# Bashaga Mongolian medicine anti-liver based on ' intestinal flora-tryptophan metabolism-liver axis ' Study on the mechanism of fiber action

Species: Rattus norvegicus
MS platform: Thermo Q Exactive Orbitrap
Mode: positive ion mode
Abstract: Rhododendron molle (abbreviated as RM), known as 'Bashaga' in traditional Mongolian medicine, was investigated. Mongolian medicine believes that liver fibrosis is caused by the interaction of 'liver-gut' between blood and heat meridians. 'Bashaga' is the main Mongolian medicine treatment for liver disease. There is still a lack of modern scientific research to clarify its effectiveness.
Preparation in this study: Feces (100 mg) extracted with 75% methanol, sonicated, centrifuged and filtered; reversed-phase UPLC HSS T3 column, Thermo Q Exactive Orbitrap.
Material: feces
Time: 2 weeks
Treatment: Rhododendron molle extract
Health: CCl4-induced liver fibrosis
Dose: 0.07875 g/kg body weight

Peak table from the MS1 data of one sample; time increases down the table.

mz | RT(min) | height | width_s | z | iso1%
264.1079 | 1.68 | 1.5e5 | 19 | - | -
311.9931 | 1.68 | 1.5e5 | 17 | - | -
186.0762 | 1.72 | 1.4e6 | 17 | - | -
222.0973 | 1.72 | 7.7e5 | 17 | - | -
322.0218 | 1.72 | 7.5e5 | 13 | - | -
215.9954 | 1.72 | 5.7e5 | 13 | - | -
276.0164 | 1.72 | 5.1e5 | 17 | - | -
126.0552 | 1.72 | 4.9e5 | 17 | - | -
226.0822 | 1.72 | 3.5e5 | 13 | - | -
325.1129 | 1.72 | 3.3e5 | 13 | - | -
248.1130 | 1.72 | 1.8e5 | 26 | - | -
168.0656 | 1.75 | 9.4e5 | 15 | - | -
157.0608 | 1.75 | 7.2e5 | 13 | - | -
144.0656 | 1.75 | 6.0e5 | 17 | - | -
230.1135 | 1.75 | 5.9e5 | 11 | - | -
239.0808 | 1.75 | 4.4e5 | 11 | - | -
299.1349 | 1.75 | 4.3e5 | 13 | - | -
172.0717 | 1.75 | 3.9e5 | 9 | - | -
397.0429 | 1.75 | 3.5e5 | 13 | - | -
201.0870 | 1.75 | 3.5e5 | 11 | - | -
303.1661 | 1.75 | 3.0e5 | 15 | - | -
241.1295 | 1.75 | 2.6e5 | 9 | - | -
291.1187 | 1.75 | 2.6e5 | 15 | - | -
263.1601 | 1.75 | 2.6e5 | 21 | - | -
292.1395 | 1.75 | 2.3e5 | 15 | - | -
366.1873 | 1.75 | 2.3e5 | 9 | - | -
200.0919 | 1.75 | 2.0e5 | 19 | - | -
163.0602 | 1.75 | 1.9e5 | 23 | - | -
255.1338 | 1.79 | 2.4e6 | 11 | - | -
176.0918 | 1.79 | 2.3e6 | 9 | - | -
245.1132 | 1.79 | 1.9e6 | 11 | 1 | 8
246.1084 | 1.79 | 1.6e6 | 9 | - | -
140.0707 | 1.79 | 1.6e6 | 11 | - | -
276.1190 | 1.79 | 1.5e6 | 11 | - | -
198.0874 | 1.79 | 1.4e6 | 9 | - | -
114.0665 | 1.79 | 1.3e6 | 9 | - | -
203.1504 | 1.79 | 1.3e6 | 9 | - | -
190.1074 | 1.79 | 1.2e6 | 11 | - | -
202.0822 | 1.79 | 1.1e6 | 9 | - | -
149.1304 | 1.79 | 1.1e6 | 6 | - | -
129.1024 | 1.79 | 8.8e5 | 11 | - | -
188.0918 | 1.79 | 8.7e5 | 11 | - | -
233.1132 | 1.79 | 7.9e5 | 9 | - | -
301.1505 | 1.79 | 7.7e5 | 11 | - | -
259.1400 | 1.79 | 7.7e5 | 11 | - | -
101.0602 | 1.79 | 7.6e5 | 11 | - | -
205.0820 | 1.79 | 7.6e5 | 13 | - | -
229.1295 | 1.79 | 7.3e5 | 9 | - | -
219.0976 | 1.79 | 7.2e5 | 15 | - | -
114.0917 | 1.79 | 7.1e5 | 39 | - | -
208.1544 | 1.79 | 6.9e5 | 11 | - | -
337.1062 | 1.79 | 6.8e5 | 9 | - | -
307.1498 | 1.79 | 6.6e5 | 13 | - | -
171.0764 | 1.79 | 6.0e5 | 11 | - | -
320.1451 | 1.79 | 5.8e5 | 11 | - | -
204.1230 | 1.79 | 5.7e5 | 15 | - | -
203.1026 | 1.79 | 5.6e5 | 17 | - | -
305.0065 | 1.79 | 5.2e5 | 11 | - | -
128.0708 | 1.79 | 5.2e5 | 11 | - | -
266.1597 | 1.79 | 4.7e5 | 15 | - | -
210.0796 | 1.79 | 4.6e5 | 6 | - | -
227.1138 | 1.79 | 4.6e5 | 13 | - | -
216.0979 | 1.79 | 4.3e5 | 11 | - | -
185.0921 | 1.79 | 4.1e5 | 13 | - | -
172.0968 | 1.79 | 4.1e5 | 9 | - | -
156.0769 | 1.79 | 3.9e5 | 11 | - | -
219.1701 | 1.79 | 3.8e5 | 9 | - | -
290.1348 | 1.79 | 3.8e5 | 9 | - | -
186.1126 | 1.79 | 3.7e5 | 9 | - | -
242.1022 | 1.79 | 3.7e5 | 13 | - | -
215.1027 | 1.79 | 3.5e5 | 9 | - | -
242.1135 | 1.79 | 3.5e5 | 6 | - | -
217.1183 | 1.79 | 3.4e5 | 13 | - | -
142.0863 | 1.79 | 3.2e5 | 15 | - | -
202.1074 | 1.79 | 3.2e5 | 24 | - | -
172.1082 | 1.79 | 3.2e5 | 6 | - | -
258.1450 | 1.79 | 3.1e5 | 11 | - | -
222.0874 | 1.79 | 3.1e5 | 6 | - | -
233.1496 | 1.79 | 3.1e5 | 6 | - | -
288.1442 | 1.79 | 2.9e5 | 6 | - | -
241.1183 | 1.79 | 2.9e5 | 6 | - | -
247.1651 | 1.79 | 2.9e5 | 9 | - | -
112.0761 | 1.79 | 2.6e5 | 9 | - | -
218.1136 | 1.79 | 2.6e5 | 13 | - | -
253.1295 | 1.79 | 2.6e5 | 11 | - | -
187.0713 | 1.79 | 2.5e5 | 13 | - | -
188.1030 | 1.79 | 2.5e5 | 11 | - | -
274.1033 | 1.79 | 2.5e5 | 13 | - | -
100.0762 | 1.79 | 2.5e5 | 13 | - | -
174.0874 | 1.79 | 2.4e5 | 9 | - | -
427.3573 | 1.79 | 2.4e5 | 30 | - | -
322.1495 | 1.79 | 2.3e5 | 11 | - | -
244.1655 | 1.79 | 2.3e5 | 11 | - | -
277.1394 | 1.79 | 2.3e5 | 28 | - | -
143.0817 | 1.79 | 2.3e5 | 9 | - | -
276.1442 | 1.79 | 2.2e5 | 11 | - | -
229.1183 | 1.79 | 2.2e5 | 21 | - | -
277.0119 | 1.79 | 2.1e5 | 13 | - | -
259.1286 | 1.79 | 2.1e5 | 9 | - | -
262.1286 | 1.79 | 2.0e5 | 21 | - | -
437.2127 | 1.79 | 2.0e5 | 9 | - | -
234.0972 | 1.79 | 2.0e5 | 21 | - | -
142.9591 | 1.82 | 1.7e6 | 62 | - | -
172.9772 | 1.82 | 1.7e6 | 22 | - | -
131.1181 | 1.82 | 1.3e6 | 9 | - | -
295.0110 | 1.82 | 8.6e5 | 11 | - | -
141.9641 | 1.82 | 5.1e5 | 24 | - | -
149.9610 | 1.82 | 4.8e5 | 22 | - | -
187.1078 | 1.82 | 4.6e5 | 13 | - | -
255.0973 | 1.82 | 3.6e5 | 11 | - | -
203.1391 | 1.82 | 3.6e5 | 11 | - | -
115.9643 | 1.82 | 3.5e5 | 11 | - | -
308.1270 | 1.82 | 3.4e5 | 13 | - | -
276.1555 | 1.82 | 2.5e5 | 15 | - | -
201.1234 | 1.82 | 2.3e5 | 15 | - | -
317.1454 | 1.82 | 2.2e5 | 30 | - | -
244.0928 | 1.82 | 2.0e5 | 11 | - | -
114.9718 | 1.82 | 1.9e5 | 37 | - | -
247.1288 | 1.82 | 1.8e5 | 19 | - | -
243.1340 | 1.82 | 1.6e5 | 13 | - | -
126.0664 | 1.82 | 1.6e5 | 11 | - | -
136.0757 | 1.82 | 1.5e5 | 13 | - | -
173.9849 | 1.86 | 1.9e6 | 19 | - | -
127.9796 | 1.86 | 1.1e6 | 15 | - | -
285.1446 | 1.86 | 1.5e5 | 13 | - | -
184.0718 | 1.90 | 1.5e6 | 30 | - | -
145.9899 | 1.90 | 4.7e5 | 17 | - | -
104.9638 | 1.90 | 4.3e5 | 17 | - | -
217.0684 | 1.90 | 2.3e5 | 11 | - | -
159.0133 | 1.90 | 1.9e5 | 13 | - | -
190.9876 | 1.90 | 1.5e5 | 17 | - | -
111.0236 | 1.93 | 4.2e5 | 17 | - | -
144.9823 | 1.93 | 3.6e5 | 24 | - | -
150.9690 | 1.93 | 3.0e5 | 30 | - | -
144.9976 | 1.93 | 2.5e5 | 20 | - | -
162.9926 | 1.93 | 1.8e5 | 15 | - | -
175.9852 | 1.93 | 1.8e5 | 13 | - | -
182.0292 | 1.93 | 1.7e5 | 13 | - | -
131.9509 | 1.93 | 1.5e5 | 22 | - | -
126.9557 | 1.97 | 2.0e5 | 28 | - | -
130.9819 | 1.97 | 1.8e5 | 26 | - | -
168.0135 | 1.97 | 1.6e5 | 17 | - | -
146.9614 | 2.00 | 5.9e5 | 62 | - | -
117.9800 | 2.00 | 2.8e5 | 71 | - | -
160.9644 | 2.00 | 2.2e5 | 47 | - | -
178.9599 | 2.00 | 2.0e5 | 37 | - | -
156.9827 | 2.00 | 1.8e5 | 35 | - | -
143.9591 | 2.04 | 2.4e6 | 45 | 1 | 3
142.9620 | 2.04 | 2.2e6 | 60 | 1 | 3
157.9739 | 2.04 | 1.8e6 | 60 | - | -
118.9429 | 2.04 | 1.5e6 | 37 | - | -
125.9865 | 2.04 | 1.2e6 | 24 | - | -
276.8966 | 2.04 | 1.0e6 | 56 | - | -
142.9669 | 2.04 | 9.5e5 | 96 | - | -
163.9650 | 2.04 | 7.8e5 | 62 | - | -
176.9594 | 2.04 | 6.8e5 | 60 | - | -
248.9005 | 2.04 | 5.6e5 | 35 | - | -
141.9530 | 2.04 | 5.6e5 | 28 | - | -
247.9432 | 2.04 | 5.5e5 | 37 | - | -
158.9489 | 2.04 | 5.1e5 | 41 | - | -
114.9566 | 2.04 | 5.0e5 | 60 | - | -
137.9643 | 2.04 | 4.8e5 | 88 | - | -
305.8993 | 2.04 | 4.7e5 | 43 | - | -
102.9707 | 2.04 | 4.3e5 | 48 | - | -
236.8780 | 2.04 | 3.5e5 | 35 | - | -
295.8706 | 2.04 | 2.9e5 | 39 | - | -
146.9966 | 2.04 | 2.7e5 | 39 | - | -
201.9762 | 2.04 | 2.4e5 | 37 | - | -
115.9797 | 2.04 | 2.4e5 | 52 | - | -
116.9520 | 2.04 | 2.1e5 | 47 | - | -
221.9624 | 2.04 | 2.0e5 | 54 | - | -
116.9665 | 2.04 | 1.8e5 | 43 | - | -
156.9749 | 2.04 | 1.7e5 | 73 | - | -
113.9599 | 2.04 | 1.6e5 | 28 | - | -
198.9781 | 2.04 | 1.5e5 | 30 | - | -
218.8678 | 2.04 | 1.5e5 | 24 | - | -
147.9520 | 2.04 | 1.5e5 | 56 | - | -
231.8992 | 2.04 | 1.4e5 | 28 | - | -
264.8728 | 2.08 | 1.9e6 | 35 | - | -
246.8622 | 2.08 | 7.9e5 | 37 | - | -
224.9273 | 2.08 | 6.6e5 | 26 | - | -
282.8834 | 2.08 | 6.1e5 | 37 | - | -
259.8943 | 2.08 | 4.8e5 | 32 | - | -
158.9723 | 2.08 | 4.1e5 | 60 | - | -
230.8900 | 2.08 | 3.5e5 | 20 | - | -
262.8774 | 2.08 | 2.5e5 | 32 | - | -
277.8600 | 2.08 | 2.2e5 | 17 | - | -
229.9746 | 2.08 | 1.9e5 | 20 | - | -
254.8884 | 2.08 | 1.8e5 | 15 | - | -
281.8756 | 2.08 | 1.7e5 | 26 | - | -
254.8440 | 2.08 | 1.6e5 | 37 | - | -
308.8997 | 2.08 | 1.4e5 | 50 | - | -
136.9532 | 2.11 | 6.5e5 | 48 | - | -
253.8805 | 2.11 | 2.7e5 | 30 | - | -
108.9586 | 2.11 | 1.8e5 | 20 | - | -
237.9084 | 2.11 | 1.7e5 | 17 | - | -
232.9228 | 2.11 | 1.7e5 | 13 | - | -
118.9677 | 2.11 | 1.6e5 | 54 | - | -
176.9846 | 2.11 | 1.5e5 | 13 | - | -
108.9142 | 2.11 | 1.5e5 | 41 | - | -
